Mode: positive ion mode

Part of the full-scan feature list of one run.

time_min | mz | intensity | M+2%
0.26 | 295.123 | 4.6e4 | 64
0.26 | 265.146 | 4.5e4 | -
0.26 | 305.151 | 3.2e4 | 35
0.26 | 259.147 | 2.2e4 | -
0.27 | 203.226 | 5.3e5 | -
0.28 | 129.139 | 1.2e5 | -
0.28 | 112.113 | 7.8e4 | -
0.30 | 146.167 | 4.4e4 | -
0.30 | 187.058 | 8.0e4 | 14
0.30 | 257.982 | 4.8e4 | -
0.31 | 128.021 | 3.0e5 | -
0.31 | 245.237 | 1.5e5 | -
0.31 | 110.009 | 1.5e5 | 13
0.31 | 242.002 | 1.3e5 | 28
0.31 | 123.042 | 8.2e4 | -
0.31 | 260.014 | 6.3e4 | 27
0.31 | 301.040 | 5.0e4 | -
0.31 | 223.993 | 4.3e4 | -
0.31 | 129.021 | 3.3e4 | -
0.31 | 169.048 | 3.1e4 | 14
0.31 | 141.052 | 2.8e4 | -
0.31 | 146.031 | 2.3e4 | -
0.32 | 130.088 | 1.3e5 | -
0.32 | 147.113 | 3.8e4 | -
0.32 | 191.079 | 8.1e4 | -
0.32 | 304.898 | 3.7e4 | -
0.32 | 236.073 | 2.7e4 | -
0.33 | 207.053 | 1.1e5 | -
0.33 | 223.026 | 7.7e4 | -
0.33 | 343.029 | 7.2e4 | 6
0.33 | 359.005 | 5.9e4 | -
0.33 | 562.969 | 3.1e4 | -
0.33 | 320.872 | 3.0e4 | -
0.33 | 226.955 | 2.7e4 | -
0.33 | 327.056 | 2.6e4 | -
0.33 | 578.947 | 2.4e4 | -
0.33 | 258.903 | 1.6e5 | -
0.33 | 274.877 | 1.4e5 | -
0.33 | 478.845 | 1.3e5 | -
0.33 | 122.926 | 1.2e5 | -
